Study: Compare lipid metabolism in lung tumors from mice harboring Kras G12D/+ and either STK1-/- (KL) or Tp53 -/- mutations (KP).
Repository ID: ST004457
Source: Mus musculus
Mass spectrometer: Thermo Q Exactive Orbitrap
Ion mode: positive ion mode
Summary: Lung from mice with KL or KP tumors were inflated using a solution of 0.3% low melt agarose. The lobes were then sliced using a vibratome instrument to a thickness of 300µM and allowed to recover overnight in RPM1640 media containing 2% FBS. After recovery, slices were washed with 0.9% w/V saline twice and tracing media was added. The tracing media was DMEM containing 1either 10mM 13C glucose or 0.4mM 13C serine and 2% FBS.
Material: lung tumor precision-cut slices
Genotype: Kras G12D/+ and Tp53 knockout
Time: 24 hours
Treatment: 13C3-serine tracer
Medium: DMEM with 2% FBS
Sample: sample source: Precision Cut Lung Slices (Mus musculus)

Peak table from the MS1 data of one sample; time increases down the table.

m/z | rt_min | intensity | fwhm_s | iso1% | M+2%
723.539 | 11.12 | 1.7e6 | 4 | 51 | -
960.531 | 11.12 | 1.6e6 | 6 | 110 | -
707.540 | 11.12 | 1.5e6 | 2 | - | -
1263.829 | 11.12 | 1.1e6 | 4 | 75 | -
611.539 | 11.13 | 6.7e6 | 5 | 43 | 12
612.591 | 11.13 | 3.2e6 | 21 | - | -
799.547 | 11.13 | 1.8e6 | 5 | - | -
888.594 | 11.13 | 1.0e6 | 4 | 58 | -
583.507 | 11.13 | 8.1e5 | 5 | - | -
737.514 | 11.13 | 7.3e5 | 8 | - | -
664.490 | 11.13 | 6.9e5 | 12 | - | -
732.597 | 11.13 | 6.6e5 | 4 | - | -
530.287 | 11.13 | 6.2e5 | 5 | - | -
1024.677 | 11.14 | 4.7e6 | 5 | 70 | 25
1229.771 | 11.14 | 2.4e6 | 6 | 63 | 35
1472.040 | 11.14 | 2.0e6 | 5 | 88 | 48
659.511 | 11.14 | 1.3e6 | 6 | 57 | -
954.605 | 11.14 | 8.1e5 | 6 | 72 | -
722.648 | 11.14 | 7.8e5 | 11 | - | -
512.276 | 11.14 | 7.1e5 | 4 | - | -
1427.031 | 11.15 | 2.3e6 | 6 | 90 | 39
660.495 | 11.15 | 1.0e6 | 5 | 45 | -
544.303 | 11.15 | 6.4e5 | 4 | - | -
679.448 | 11.15 | 3.8e6 | 5 | 52 | -
1450.082 | 11.15 | 1.8e6 | 4 | 95 | 51
789.535 | 11.15 | 1.1e6 | 9 | - | -
736.511 | 11.15 | 8.2e5 | 8 | - | -
799.530 | 11.15 | 7.7e5 | 6 | - | -
731.521 | 11.15 | 7.4e5 | 5 | 66 | -
1586.073 | 11.16 | 2.1e6 | 5 | 102 | -
1515.084 | 11.16 | 1.9e6 | 4 | 98 | 48
1520.039 | 11.16 | 1.4e6 | 3 | 72 | 67
1503.062 | 11.16 | 9.1e5 | 6 | 79 | -
771.513 | 11.17 | 6.5e6 | 5 | 38 | 10
726.503 | 11.17 | 3.8e6 | 6 | 47 | -
518.492 | 11.17 | 6.8e5 | 12 | - | -
526.482 | 11.17 | 6.2e5 | 9 | - | -
708.552 | 11.18 | 5.1e6 | 6 | 45 | -
698.556 | 11.18 | 1.5e6 | 7 | 51 | -
1470.052 | 11.18 | 7.8e5 | 3 | - | -
713.509 | 11.18 | 6.9e5 | 6 | - | -
746.532 | 11.18 | 6.3e5 | 6 | - | -
742.477 | 11.18 | 6.2e5 | 3 | - | -
1408.036 | 11.19 | 4.2e6 | 5 | 104 | 41
615.534 | 11.19 | 1.3e6 | 5 | 48 | -
892.588 | 11.19 | 8.2e5 | 6 | - | -
1677.111 | 11.19 | 6.6e5 | 4 | 123 | 65
721.584 | 11.20 | 3.9e6 | 5 | 38 | 20
1660.087 | 11.20 | 3.0e6 | 3 | 77 | 51
1612.088 | 11.20 | 1.9e6 | 4 | 96 | 46
897.621 | 11.20 | 1.8e6 | 5 | 55 | -
978.847 | 11.20 | 8.8e5 | 21 | - | -
765.536 | 11.21 | 5.5e6 | 15 | - | -
1636.088 | 11.21 | 4.5e6 | 5 | 82 | 50
677.558 | 11.21 | 4.2e6 | 5 | 50 | 40
932.845 | 11.21 | 1.7e6 | 21 | - | -
933.545 | 11.21 | 1.4e6 | 3 | 64 | -
531.462 | 11.21 | 1.1e6 | 12 | - | -
763.558 | 11.21 | 7.5e5 | 3 | - | -
873.763 | 11.22 | 1.7e6 | 60 | - | -
587.539 | 11.22 | 1.3e6 | 6 | - | -
847.568 | 11.22 | 1.1e6 | 6 | 66 | -
1653.111 | 11.22 | 1.0e6 | 7 | 89 | -
830.553 | 11.22 | 4.9e6 | 9 | 54 | -
1591.079 | 11.22 | 1.6e6 | 6 | 105 | 63
1477.047 | 11.22 | 1.3e6 | 3 | 71 | -
854.553 | 11.22 | 1.1e6 | 11 | 65 | -
663.478 | 11.22 | 9.4e5 | 5 | - | -
864.594 | 11.22 | 8.4e5 | 5 | - | -
1432.036 | 11.22 | 7.3e5 | 10 | - | -
936.836 | 11.22 | 6.7e5 | 15 | - | -
730.527 | 11.23 | 5.4e6 | 2 | - | -
680.545 | 11.23 | 6.8e5 | 8 | - | -
974.795 | 11.24 | 1.6e6 | 37 | - | -
603.292 | 11.24 | 9.1e5 | 7 | 50 | -
760.548 | 11.24 | 7.7e5 | 4 | - | -
1750.119 | 11.25 | 6.8e6 | 5 | 103 | 59
909.545 | 11.25 | 4.9e6 | 8 | 59 | -
928.831 | 11.25 | 4.4e6 | 54 | - | -
1791.146 | 11.25 | 2.7e6 | 5 | 100 | 54
1767.147 | 11.25 | 1.9e6 | 5 | 79 | 64
1479.062 | 11.25 | 1.7e6 | 9 | 86 | 53
1650.085 | 11.25 | 1.3e6 | 8 | - | -
934.821 | 11.25 | 1.2e6 | 4 | - | -
645.545 | 11.25 | 8.9e5 | 6 | - | -
622.480 | 11.25 | 8.3e5 | 6 | - | -
612.555 | 11.25 | 6.5e5 | 6 | - | -
1655.123 | 11.25 | 6.4e5 | 6 | - | -
620.565 | 11.26 | 6.5e6 | 9 | 47 | 14
852.552 | 11.26 | 3.1e6 | 5 | 68 | -
870.753 | 11.26 | 2.2e6 | 18 | 72 | 27
583.323 | 11.26 | 2.2e6 | 5 | 37 | -
662.475 | 11.26 | 2.0e6 | 8 | - | -
955.841 | 11.26 | 1.1e6 | 9 | - | -
822.563 | 11.26 | 7.6e5 | 6 | - | -
954.839 | 11.26 | 7.0e5 | 8 | - | -
809.605 | 11.27 | 4.4e6 | 5 | 42 | 14
686.511 | 11.27 | 1.0e6 | 4 | - | -
893.827 | 11.27 | 6.3e5 | 10 | - | -
675.589 | 11.28 | 4.7e6 | 5 | 44 | 11
